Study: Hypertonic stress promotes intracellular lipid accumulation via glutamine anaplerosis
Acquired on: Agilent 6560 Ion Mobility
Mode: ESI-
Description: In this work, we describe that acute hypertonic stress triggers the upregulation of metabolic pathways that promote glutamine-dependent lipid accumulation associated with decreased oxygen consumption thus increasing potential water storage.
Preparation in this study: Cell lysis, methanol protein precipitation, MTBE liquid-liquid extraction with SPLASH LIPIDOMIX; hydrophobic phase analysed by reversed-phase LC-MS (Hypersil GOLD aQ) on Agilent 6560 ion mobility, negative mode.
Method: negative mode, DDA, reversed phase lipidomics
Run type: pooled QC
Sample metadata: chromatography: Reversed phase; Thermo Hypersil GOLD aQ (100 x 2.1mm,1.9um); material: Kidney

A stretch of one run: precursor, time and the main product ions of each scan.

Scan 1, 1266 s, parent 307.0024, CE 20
290.701|4% 290.216|4% 266.989|22% 260.854|55% 259.005|44% 247.724|4% 239.195|37% 237.233|5% 237.192|63% 234.121|4% 232.231|4% 227.230|4% 218.983|64% 217.018|6% 216.990|48% 199.169|24% 198.982|74% 190.993|34% 187.859|21% 184.167|4% 183.809|5% 180.044|4% 178.993|100% 177.900|5% 172.013|14% 167.061|4% 157.186|5% 154.990|30% 153.860|10% 153.025|8% 148.982|82% 143.044|7% 141.083|4% 140.891|24% 134.007|22% 101.943|6%

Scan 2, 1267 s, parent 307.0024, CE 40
303.871|6% 294.204|6% 291.948|6% 291.206|4% 289.730|4% 287.816|4% 271.108|3% 261.874|20% 240.787|6% 235.085|3% 232.258|5% 232.130|4% 231.807|2% 229.885|4% 224.972|7% 205.024|6% 199.050|2% 198.980|59% 195.987|6% 192.990|3% 190.992|100% 185.056|3% 184.781|11% 180.987|48% 179.806|9% 176.031|7% 149.030|3% 138.997|8% 138.817|3% 135.135|3% 125.007|2% 118.029|79% 116.030|4% 111.003|76% 102.859|5% 102.007|2%

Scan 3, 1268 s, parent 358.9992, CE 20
335.240|5% 330.901|5% 318.963|38% 312.300|60% 302.293|4% 298.975|56% 290.980|37% 289.080|6% 271.059|6% 271.033|9% 270.996|100% 269.884|4% 268.999|62% 255.205|5% 255.005|59% 254.980|63% 250.991|64% 234.142|7% 229.007|51% 220.267|4% 219.883|5% 205.023|25% 204.987|54% 204.835|4% 202.990|70% 201.071|12% 192.893|5% 186.102|5% 179.019|9% 178.992|98% 171.061|64% 161.002|45% 143.072|30% 131.973|3% 126.116|4% 125.062|41%

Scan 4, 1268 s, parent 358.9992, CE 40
350.653|11% 343.406|4% 341.764|36% 339.129|4% 314.205|3% 308.335|10% 307.969|10% 303.701|5% 295.986|65% 295.726|7% 292.315|90% 279.275|3% 278.984|97% 269.839|3% 268.972|28% 266.974|13% 266.015|5% 263.209|4% 262.854|4% 246.915|3% 242.764|3% 239.974|3% 227.251|4% 212.033|7% 207.146|52% 199.914|6% 184.210|3% 179.848|3% 135.843|13% 133.049|8% 124.001|100% 122.023|12% 122.001|89% 116.871|3% 111.033|3% 104.996|19%

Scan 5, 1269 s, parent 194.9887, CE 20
191.850|18% 188.978|15% 186.235|29% 173.224|18% 168.854|24% 161.080|50% 156.137|24% 145.826|23% 143.018|15% 142.039|47% 140.976|33% 137.171|65% 129.061|100% 127.981|23% 122.838|21% 121.137|21% 120.076|24% 114.154|18%

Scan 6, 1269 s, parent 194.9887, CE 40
175.183|100% 173.980|14% 165.792|6% 155.899|16% 148.971|10% 148.089|18% 131.992|30% 118.970|15% 111.055|11%

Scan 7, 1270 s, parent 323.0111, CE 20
318.243|11% 311.254|11% 309.350|11% 307.279|9% 306.281|21% 304.283|48% 302.285|10% 294.919|9% 294.251|9% 293.101|13% 288.253|14% 282.001|100% 257.923|7% 246.080|14% 242.972|68% 242.770|8% 231.867|7% 228.017|39% 224.029|12% 220.030|8% 192.990|48% 192.141|9% 186.984|17% 178.884|10% 175.169|18% 163.988|71% 147.882|7% 146.053|6% 140.844|8% 139.133|7% 137.901|7% 131.171|13% 128.068|7% 118.111|10% 113.920|8% 113.887|20%

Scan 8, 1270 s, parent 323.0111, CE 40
318.699|4% 316.323|4% 301.083|37% 284.739|4% 281.170|5% 245.791|3% 243.220|3% 237.276|21% 237.110|5% 228.868|5% 227.095|69% 219.006|64% 217.120|4% 212.018|3% 211.978|76% 209.776|7% 203.008|38% 178.992|50% 173.206|4% 171.904|4% 170.884|5% 168.989|100% 164.997|44% 164.126|4% 147.996|32% 147.003|48% 144.988|46% 141.019|7% 140.995|67% 132.169|28% 128.998|70% 120.034|4% 105.942|5% 104.968|6% 103.912|5% 103.063|4%

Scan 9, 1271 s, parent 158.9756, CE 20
150.993|61% 146.878|84% 146.011|61% 127.118|91% 125.919|50% 120.106|100% 111.099|46% 110.960|68% 110.043|38%

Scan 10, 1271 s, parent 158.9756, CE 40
153.856|34% 151.155|48% 145.986|100% 131.032|50% 127.966|81% 120.084|38% 115.062|28% 102.919|34%

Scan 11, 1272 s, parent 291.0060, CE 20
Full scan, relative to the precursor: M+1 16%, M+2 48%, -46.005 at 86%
284.065|2% 284.024|5% 281.814|7% 271.001|88% 270.971|6% 264.978|8% 247.740|2% 242.775|3% 230.106|4% 223.052|2% 222.906|5% 218.876|4% 210.164|5% 205.054|4% 204.990|44% 201.989|3% 199.133|3% 198.893|4% 198.001|21% 187.877|7% 186.060|6% 180.050|3% 173.994|62% 168.002|3% 166.020|2% 163.201|3% 157.941|4% 153.973|4% 152.020|4% 147.912|4% 140.897|12% 138.036|3% 126.894|4% 125.060|2% 111.081|5% 111.044|100%

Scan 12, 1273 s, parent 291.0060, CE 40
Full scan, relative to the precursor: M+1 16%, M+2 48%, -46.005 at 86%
287.228|6% 272.254|4% 270.977|6% 269.182|6% 263.762|4% 250.833|4% 250.044|18% 243.024|5% 241.952|5% 231.749|6% 228.222|8% 225.849|20% 220.987|5% 216.077|6% 206.760|7% 205.797|6% 203.152|6% 200.913|5% 196.098|6% 193.149|12% 190.823|10% 189.050|4% 179.000|8% 172.899|5% 170.031|10% 151.918|23% 135.965|6% 131.963|4% 130.027|8% 123.023|4% 117.015|10% 116.994|86% 112.921|6% 111.003|100% 106.999|5% 100.883|4%

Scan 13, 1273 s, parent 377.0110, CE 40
372.326|8% 361.755|11% 356.071|7% 355.173|8% 354.184|9% 346.292|17% 327.992|6% 305.843|6% 302.128|6% 302.007|43% 301.077|8% 293.697|6% 292.102|7% 268.995|16% 253.912|26% 250.110|6% 248.994|38% 245.769|7% 240.988|100% 223.104|14% 222.248|7% 216.992|62% 210.003|67% 201.086|6% 197.005|60% 192.049|6% 190.957|11% 178.991|66% 171.898|7% 163.832|8% 162.993|30% 147.026|11% 147.005|78% 145.021|6% 109.878|10% 108.897|6%

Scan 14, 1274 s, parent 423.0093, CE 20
413.191|6% 413.114|5% 407.957|8% 404.329|29% 396.778|5% 376.713|4% 348.654|13% 334.970|100% 317.988|5% 298.986|43% 295.006|48% 278.986|45% 274.994|38% 262.190|5% 259.009|46% 255.001|65% 254.982|52% 249.085|62% 240.974|22% 236.254|9% 207.026|37% 203.187|6% 188.033|15% 182.983|90% 178.984|26% 176.989|42% 162.012|12% 161.151|5% 158.107|7% 154.832|4% 151.074|5% 150.999|70% 136.039|7% 118.989|35% 114.951|5% 102.995|32%

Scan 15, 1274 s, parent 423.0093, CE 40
421.416|9% 402.108|7% 399.803|6% 372.151|13% 371.977|6% 369.687|5% 363.881|6% 353.864|10% 352.982|29% 333.181|12% 290.832|10% 287.981|65% 282.973|25% 278.993|39% 274.848|11% 274.784|5% 263.012|100% 250.996|26% 247.019|19% 246.301|14% 237.185|67% 232.985|81% 230.983|22% 228.984|31% 202.988|42% 195.024|57% 190.909|7% 169.052|5% 169.030|11% 169.004|75% 167.106|5% 157.025|6% 156.995|71% 155.037|58% 145.013|29% 123.004|16%

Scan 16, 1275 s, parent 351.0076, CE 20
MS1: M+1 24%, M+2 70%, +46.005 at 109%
340.858|6% 339.795|5% 331.815|19% 330.996|24% 308.177|5% 291.038|23% 290.964|31% 289.777|17% 287.242|50% 278.822|6% 271.790|6% 268.980|11% 260.767|8% 257.979|5% 257.308|13% 244.981|32% 243.773|9% 243.279|11% 243.057|6% 242.987|100% 241.010|23% 233.742|5% 226.868|20% 216.988|69% 214.241|9% 212.266|5% 206.981|51% 206.186|6% 202.993|53% 194.898|5% 187.014|61% 155.200|5% 121.003|6% 116.992|33% 108.966|5% 103.916|10%

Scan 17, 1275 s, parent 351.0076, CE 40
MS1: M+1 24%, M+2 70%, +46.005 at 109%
335.152|4% 332.750|7% 297.121|4% 291.775|5% 287.167|4% 286.950|5% 286.254|4% 283.263|9% 276.857|4% 259.186|4% 258.303|4% 253.226|13% 249.072|4% 237.013|32% 211.097|6% 209.947|6% 207.822|15% 204.915|8% 201.012|5% 198.981|4% 193.113|5% 181.943|35% 179.033|47% 174.907|4% 171.112|8% 158.991|6% 154.992|24% 154.067|4% 144.990|35% 133.997|4% 133.057|5% 130.992|100% 115.963|4% 115.881|16% 114.039|13% 103.106|4%

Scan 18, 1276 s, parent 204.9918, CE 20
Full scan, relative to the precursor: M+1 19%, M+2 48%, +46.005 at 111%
202.855|4% 197.887|2% 197.796|2% 191.058|4% 190.851|3% 178.842|3% 176.133|3% 174.218|3% 174.163|3% 171.890|2% 165.845|2% 164.997|79% 164.831|2% 164.028|3% 163.952|5% 160.048|9% 158.807|5% 157.128|8% 152.909|4% 152.845|2% 145.164|3% 144.850|5% 142.910|4% 135.094|5% 134.953|3% 134.102|3% 131.103|3% 127.133|5% 117.017|10% 116.995|100% 114.869|4% 108.969|6% 106.139|2% 100.071|3%

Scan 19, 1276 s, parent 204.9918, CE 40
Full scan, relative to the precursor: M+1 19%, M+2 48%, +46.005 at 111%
198.765|86% 191.001|31% 186.069|33% 182.235|21% 171.986|20% 169.872|25% 165.179|49% 162.128|57% 160.935|57% 156.837|53% 156.151|100% 152.100|20% 146.061|57% 145.176|82% 140.069|29% 137.131|53% 133.967|23% 122.919|29% 116.135|21% 115.866|25% 103.067|45% 101.902|20%

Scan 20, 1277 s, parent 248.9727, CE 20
248.970|100% 228.985|50% 222.123|3% 200.889|4% 177.157|3% 165.107|2% 152.994|57% 133.125|51%

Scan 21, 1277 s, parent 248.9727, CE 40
196.386|37% 178.442|70% 167.439|100% 124.412|63% 123.560|18%

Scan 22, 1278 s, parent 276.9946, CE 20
265.182|7% 262.753|7% 251.266|8% 229.263|8% 228.038|5% 221.756|7% 217.967|10% 215.265|4% 209.866|7% 206.246|5% 205.976|18% 200.071|5% 197.880|7% 195.179|5% 193.067|5% 191.212|7% 187.019|72% 185.955|36% 181.830|6% 169.035|6% 155.842|7% 155.192|5% 143.122|6% 143.089|14% 140.997|100% 131.849|8% 130.980|4% 130.964|5% 130.904|8% 130.837|5% 123.993|8% 120.129|4% 118.088|5% 116.923|22% 109.973|4% 102.926|6%

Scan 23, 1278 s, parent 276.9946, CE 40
266.769|2% 251.261|3% 240.759|3% 240.262|2% 240.203|2% 236.195|8% 220.938|5% 218.013|7% 212.146|3% 188.997|20% 184.937|2% 182.140|7% 155.049|2% 145.008|32% 140.995|100% 117.865|2% 104.936|5%

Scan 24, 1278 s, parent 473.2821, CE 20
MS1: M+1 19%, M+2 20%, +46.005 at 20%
473.280|100% 427.364|4% 414.330|3% 410.398|3% 409.007|11% 389.670|2% 385.004|14% 378.999|19% 374.054|8% 374.033|4% 372.988|12% 362.986|27% 359.208|6% 347.996|12% 338.972|14% 331.977|12% 328.991|6% 325.013|7% 312.034|2% 311.997|12% 300.336|2% 298.993|31% 289.138|21% 288.985|9% 278.987|7% 272.998|7% 260.006|6% 250.991|11% 205.154|18% 202.991|27% 197.998|8% 194.214|7% 183.230|3% 146.981|18% 127.024|2% 121.088|3%

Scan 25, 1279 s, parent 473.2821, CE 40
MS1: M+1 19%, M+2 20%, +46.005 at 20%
473.281|100% 458.256|21% 457.448|8% 457.248|36% 452.842|6% 428.015|2% 382.239|3% 372.990|37% 367.298|3% 328.982|34% 327.009|28% 318.049|6% 317.189|5% 293.095|6% 287.957|13% 280.982|15% 277.989|42% 269.002|36% 262.246|3% 247.883|3% 232.099|9% 220.997|25% 219.839|4% 206.251|9% 205.160|58% 204.910|4% 193.000|3% 176.996|53% 168.899|2% 143.023|3% 139.100|3% 112.984|5% 109.065|42% 109.023|2% 108.989|49% 103.032|3%

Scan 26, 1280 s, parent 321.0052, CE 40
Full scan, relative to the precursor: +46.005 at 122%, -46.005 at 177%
319.274|4% 303.262|5% 294.132|6% 291.716|8% 289.961|6% 286.114|6% 283.122|4% 262.834|11% 260.805|4% 251.112|5% 244.265|5% 233.743|4% 230.007|70% 226.928|4% 224.782|5% 213.194|5% 212.169|8% 211.916|9% 201.199|4% 190.986|6% 186.192|4% 183.019|8% 182.990|100% 177.158|6% 174.999|32% 169.193|7% 161.116|7% 157.016|27% 155.907|18% 153.886|7% 142.869|9% 132.993|48% 132.893|3% 120.831|4% 109.091|7% 106.017|4%

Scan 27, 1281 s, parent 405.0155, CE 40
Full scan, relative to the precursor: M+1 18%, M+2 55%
394.683|12% 361.108|4% 353.387|22% 325.017|7% 324.989|49% 322.087|9% 312.193|6% 296.330|6% 294.979|34% 293.351|8% 288.070|6% 286.998|51% 270.004|6% 262.054|12% 260.952|8% 243.930|10% 240.986|46% 233.133|8% 223.223|8% 219.185|5% 219.061|8% 219.041|7% 219.006|100% 218.082|61% 209.117|5% 203.187|7% 200.047|13% 197.002|74% 196.006|52% 190.991|44% 189.089|75% 188.997|96% 185.224|7% 176.996|32% 138.066|7% 124.017|9%

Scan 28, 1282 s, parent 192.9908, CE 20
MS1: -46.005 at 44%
189.969|41% 181.910|41% 178.930|29% 175.160|94% 171.034|35% 170.194|41% 168.805|100% 168.042|35% 155.816|59% 151.853|76% 150.059|47% 148.140|76% 145.038|77% 143.955|30% 134.066|29% 129.093|65% 128.088|29% 123.846|29% 121.065|35% 117.910|47% 114.854|29% 104.996|47%

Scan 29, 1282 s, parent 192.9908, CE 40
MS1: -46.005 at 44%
189.194|100% 182.962|8% 180.045|9% 172.159|7% 168.186|13% 161.805|18% 147.975|20% 139.929|9% 132.137|10% 107.903|37% 106.107|6% 101.114|28%

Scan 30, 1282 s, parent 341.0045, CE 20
320.983|69% 317.666|3% 312.173|85% 311.261|35% 300.993|8% 293.042|4% 290.062|5% 283.259|30% 280.770|6% 279.230|44% 278.833|4% 270.976|77% 236.992|13% 233.156|16% 224.994|64% 218.180|5% 218.049|10% 216.990|72% 204.972|54% 204.224|4% 202.924|4% 200.982|15% 182.013|5% 176.834|4% 173.109|10% 170.036|4% 169.998|90% 160.146|5% 155.803|6% 149.991|6% 134.981|5% 125.986|48% 124.986|9% 116.094|5% 109.961|4% 108.988|100%
